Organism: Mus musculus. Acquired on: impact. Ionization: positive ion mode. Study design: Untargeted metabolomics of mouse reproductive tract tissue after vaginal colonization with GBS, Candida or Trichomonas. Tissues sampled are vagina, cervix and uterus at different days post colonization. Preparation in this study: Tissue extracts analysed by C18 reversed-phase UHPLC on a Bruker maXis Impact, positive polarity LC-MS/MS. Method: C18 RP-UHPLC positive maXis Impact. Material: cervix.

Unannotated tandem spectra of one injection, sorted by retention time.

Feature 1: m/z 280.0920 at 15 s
strong (>30%): 164.9291
medium (5-30%): 186.9118 204.9223 221.0184
weak (<5%): 104.1059

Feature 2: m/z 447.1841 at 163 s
strong (>30%): 447.1856
medium (5-30%): 329.8898

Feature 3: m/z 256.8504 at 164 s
strong (>30%): 102.0906 123.1161 145.0486 202.1064
medium (5-30%): 81.0683 84.0816 99.0442 103.0942 128.1070 146.0501 162.0756 203.1095 234.9526 236.9498 252.9615
weak (<5%): 79.0575 228.1219 248.9330

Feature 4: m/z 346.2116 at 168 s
strong (>30%): 344.1945
medium (5-30%): 122.0981 124.0749 150.0921 152.1070 176.1055 261.1602

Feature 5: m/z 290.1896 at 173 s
strong (>30%): 102.0909 123.1161 145.0490 202.1066
medium (5-30%): 81.0693 84.0806 95.0844 99.0433 101.0222 128.1061 146.0519 162.0738 203.1091 228.1239
weak (<5%): 124.1204 193.1371 284.1857

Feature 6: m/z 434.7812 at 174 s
strong (>30%): 102.0910 202.1070
medium (5-30%): 123.1156 145.0488 203.1117 228.1227 284.1849 324.2178 385.2679 434.7791
weak (<5%): 128.1034

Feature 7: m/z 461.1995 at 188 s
strong (>30%): 459.1821 461.2006
weak (<5%): 136.0767 459.1381

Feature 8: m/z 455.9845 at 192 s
strong (>30%): 110.0730 120.0823 136.0780 235.1221 237.1264
medium (5-30%): 74.0634 84.0464 84.0824 101.0733 111.0727 129.1046 130.0881 137.0809 147.1146 162.1042 166.0653 174.0941 192.1034 198.0923 207.1278 212.1168 225.1009 238.1299 257.1479 282.1216 286.1434 400.1672 437.8908

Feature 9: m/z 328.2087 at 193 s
strong (>30%): 123.1204 145.0534 202.1113
medium (5-30%): 81.0712 84.0839 99.0466 100.0786 101.0278 102.0939 115.0435 143.0984 159.0701 198.1518 203.1185 216.1295 228.1243 251.0475 324.2252
weak (<5%): 95.0883 116.0727 124.1212 140.1445 217.1326 227.1475 243.1570 245.1500

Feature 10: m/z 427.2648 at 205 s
strong (>30%): 159.0645 216.1229
medium (5-30%): 84.0806 99.0433 102.0914 115.0370 123.1160 202.1063 217.1260
weak (<5%): 176.0898 184.1334 242.1371 284.6854

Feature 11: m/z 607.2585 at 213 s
strong (>30%): 607.2559
medium (5-30%): 110.0710 129.1028
weak (<5%): 120.0812 605.3553

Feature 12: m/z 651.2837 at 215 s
strong (>30%): 651.2849
medium (5-30%): 649.2680
weak (<5%): 84.0793 86.0974 129.0998

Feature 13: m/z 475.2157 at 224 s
strong (>30%): 102.0907 475.2146
medium (5-30%): 123.1168 403.1968 473.2032 473.2867
weak (<5%): 245.1315

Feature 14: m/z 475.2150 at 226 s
strong (>30%): 102.0909 475.2156
medium (5-30%): 123.1159 129.1013 403.1906 426.2873 473.2876
weak (<5%): 86.0974 103.0944 128.1075 202.1129

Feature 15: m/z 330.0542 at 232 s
strong (>30%): 92.0488 108.0438 154.0594 156.0106 156.0761 230.0441 311.0790
medium (5-30%): 127.0503 157.0779 170.0494 173.0586 180.0068 202.0233 202.1068 212.0325 214.0848 218.0222 231.9915 245.1046 248.0557 250.0051 288.0520 306.0672 324.0721

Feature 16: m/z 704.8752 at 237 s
strong (>30%): 84.0833 86.0978 120.0815 129.1040 136.0770 185.1669
medium (5-30%): 70.0680 72.0821 102.0571 104.0547 110.0723 130.0886 147.1136 159.0936 173.1303 186.1261 187.0757 187.1458 201.1284 213.1639 226.1192 240.1389 244.1338 248.1637 260.1087 349.2173 389.1375 446.2683

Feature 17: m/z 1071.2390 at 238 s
strong (>30%): 260.1101 373.1972
medium (5-30%): 86.0968 104.0542 129.1051 149.0766 187.1468 201.1261 215.1413 229.1221 232.1157 243.0841 300.1226 344.1872 374.1992 401.1686 511.3243 520.2766 619.3401 666.3971 674.9056 675.4029 731.9443 838.5073 903.5434 953.0669 1017.0952 1018.1025

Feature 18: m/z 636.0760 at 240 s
strong (>30%): 110.0732 120.0825 136.0776 147.1138 248.1644 446.2699 622.3074
medium (5-30%): 86.0979 102.0564 129.1041 130.0885 167.0953 171.1147 173.0938 181.0988 195.0894 201.0897 224.1178 252.1129 282.1515 309.1340 337.2029 349.2117 379.1917 380.1741 422.2199 493.2632 509.2185

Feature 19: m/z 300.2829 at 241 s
strong (>30%): 140.1456 209.1530 235.1704 275.2018
medium (5-30%): 83.0873 123.1185 141.1462 171.1295 210.1600 219.1365 236.1708 248.9445 261.1881 263.7412 264.2390 269.9312
weak (<5%): 259.1721

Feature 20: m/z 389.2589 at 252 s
strong (>30%): 389.2586

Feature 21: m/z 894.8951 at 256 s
strong (>30%): 129.1038 159.0936 166.0637 220.1107 237.1383 425.7234 850.4324
medium (5-30%): 84.0823 110.0731 136.0773 186.1263 209.1425 238.1436 350.2242 426.2218 469.2543 483.2686 507.7536 518.7838 519.2869 567.2985 568.3204 568.8210 637.3374 753.3831 766.3918 851.4385 894.8955

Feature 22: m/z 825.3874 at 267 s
strong (>30%): 825.3867
medium (5-30%): 129.1053
weak (<5%): 86.0986 110.0731 120.0794

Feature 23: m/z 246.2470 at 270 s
strong (>30%): 246.2458
medium (5-30%): 70.0680 88.0782 106.0869 200.9523 228.2341 229.2406
weak (<5%): 102.0894

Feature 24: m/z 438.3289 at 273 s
strong (>30%): 298.2055 338.2390 438.3297
medium (5-30%): 123.1173 195.1416 299.2088 339.2409

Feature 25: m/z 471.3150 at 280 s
strong (>30%): 102.0928 123.1188 471.3134
medium (5-30%): 84.0811 103.0957 128.1086 184.1717 302.1977

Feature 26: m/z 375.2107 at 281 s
strong (>30%): 375.2098
medium (5-30%): 135.0667 373.1945
weak (<5%): 121.0508 134.0584 148.0758 162.0911 167.0562 245.1306 246.1389 331.2269

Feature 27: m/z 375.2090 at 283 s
strong (>30%): 373.1942 375.2106
medium (5-30%): 134.0599 135.0677 313.2148
weak (<5%): 133.1035 331.2167

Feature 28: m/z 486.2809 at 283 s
strong (>30%): 486.2809
medium (5-30%): 446.8654 484.2618
weak (<5%): 134.0598 245.1289

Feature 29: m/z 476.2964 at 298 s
strong (>30%): 476.2959
medium (5-30%): 474.2788
weak (<5%): 474.7711

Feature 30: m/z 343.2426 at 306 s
strong (>30%): 240.2349
medium (5-30%): 98.0626 119.0867 183.1789 241.2394 258.1896
weak (<5%): 131.0872 240.1877 343.2427
